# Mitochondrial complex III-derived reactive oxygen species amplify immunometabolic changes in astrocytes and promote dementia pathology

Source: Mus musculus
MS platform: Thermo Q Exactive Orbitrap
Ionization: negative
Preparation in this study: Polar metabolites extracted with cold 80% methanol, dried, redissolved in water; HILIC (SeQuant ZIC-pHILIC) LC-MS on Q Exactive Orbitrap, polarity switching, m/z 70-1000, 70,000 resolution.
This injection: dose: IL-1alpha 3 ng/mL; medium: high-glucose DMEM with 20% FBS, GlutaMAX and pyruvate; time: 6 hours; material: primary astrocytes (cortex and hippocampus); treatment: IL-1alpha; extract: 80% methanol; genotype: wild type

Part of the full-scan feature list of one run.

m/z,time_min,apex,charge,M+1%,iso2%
261.028,12.58,9.8e4,-,-,-
125.024,12.60,2.0e5,-,-,-
155.046,12.60,1.3e5,-,-,-
94.030,12.60,1.2e5,-,-,-
110.025,12.60,1.1e5,-,-,-
185.082,12.60,1.0e5,-,-,-
432.856,12.60,1.0e5,-,-,-
160.061,12.60,9.8e4,-,-,-
146.046,12.62,2.9e5,-,-,-
137.024,12.62,1.8e5,-,-,-
416.841,12.62,1.5e5,-,-,-
123.020,12.62,1.4e5,-,-,-
652.755,12.62,9.6e4,-,-,-
156.066,12.62,8.8e4,-,-,-
197.056,12.62,8.2e4,-,-,-
257.176,12.62,7.9e4,-,-,-
139.051,12.62,7.7e4,-,-,-
316.868,12.64,1.5e5,-,-,-
166.051,12.64,9.4e4,-,-,-
123.056,12.64,8.9e4,-,-,-
222.070,12.64,6.4e4,-,-,-
237.989,12.64,4.0e4,-,-,-
96.995,12.66,2.9e5,-,-,-
99.020,12.66,1.9e5,-,-,-
157.087,12.66,9.3e4,-,-,-
151.040,12.66,8.6e4,-,-,-
169.062,12.66,7.2e4,-,-,-
256.236,12.66,6.8e4,-,-,-
99.045,12.66,6.7e4,-,-,-
155.010,12.66,6.7e4,-,-,-
182.046,12.66,6.1e4,-,-,-
166.015,12.66,5.9e4,-,-,-
554.778,12.66,4.4e4,-,-,-
73.029,12.68,2.1e5,-,-,-
194.871,12.68,1.1e5,-,-,-
139.015,12.68,1.0e5,-,-,-
154.087,12.68,8.4e4,-,-,-
98.949,12.68,8.2e4,-,-,-
612.800,12.68,7.3e4,-,-,-
300.909,12.68,7.3e4,-,-,-
478.921,12.68,7.3e4,-,-,-
194.908,12.68,7.0e4,-,-,-
115.076,12.68,6.9e4,-,-,-
162.041,12.68,6.1e4,-,-,-
240.979,12.68,5.5e4,-,-,-
191.056,12.71,1.0e5,-,-,-
137.986,12.71,8.8e4,-,-,-
138.031,12.71,7.0e4,-,-,-
474.812,12.71,5.7e4,-,-,-
186.040,12.71,5.2e4,-,-,-
79.966,12.71,5.0e4,-,-,-
112.004,12.73,1.1e5,-,-,-
454.976,12.73,6.2e4,-,-,-
157.062,12.73,5.9e4,-,-,-
220.970,12.73,5.1e4,-,-,-
178.051,12.73,4.4e4,-,-,-
387.092,12.75,3.0e5,1,6,-
496.862,12.75,2.6e5,-,-,-
560.139,12.75,1.8e5,1,26,-
172.025,12.75,1.5e5,-,-,-
198.893,12.75,9.5e4,-,-,-
154.051,12.75,7.5e4,-,-,-
391.021,12.75,7.2e4,-,-,-
167.046,12.75,5.9e4,-,-,-
140.994,12.75,5.7e4,-,-,-
271.105,12.75,5.3e4,-,-,-
123.902,12.75,4.9e4,-,-,-
198.959,12.75,4.9e4,-,-,-
171.006,12.75,4.6e4,-,-,-
100.946,12.75,2.4e4,-,-,-
197.899,12.75,2.4e4,-,-,-
194.900,12.77,2.0e5,-,-,-
156.912,12.77,1.9e5,-,-,-
171.030,12.77,9.3e4,-,-,-
158.910,12.77,8.8e4,-,-,-
215.019,12.77,7.4e4,-,-,-
198.899,12.77,5.5e4,-,-,-
291.027,12.77,5.3e4,-,-,-
139.007,12.77,5.1e4,-,-,-
176.035,12.77,4.4e4,-,-,-
97.029,12.77,4.3e4,-,-,-
241.059,12.79,2.6e5,-,-,-
279.566,12.79,1.5e5,-,-,-
139.017,12.79,1.4e5,-,-,-
127.040,12.79,1.2e5,-,-,-
124.007,12.79,7.1e4,-,-,-
138.031,12.79,7.1e4,-,-,-
339.036,12.79,6.7e4,-,-,-
307.080,12.79,6.5e4,-,-,-
152.046,12.79,5.5e4,-,-,-
281.124,12.79,5.2e4,-,-,-
202.029,12.79,4.7e4,-,-,-
157.025,12.79,4.0e4,-,-,-
173.009,12.79,3.5e4,-,-,-
178.884,12.81,2.6e5,-,-,-
261.001,12.81,2.1e5,-,-,-
706.811,12.81,9.0e4,-,-,-
119.025,12.81,3.6e4,-,-,-
162.031,12.81,3.1e4,-,-,-
145.008,12.83,8.2e4,-,-,-
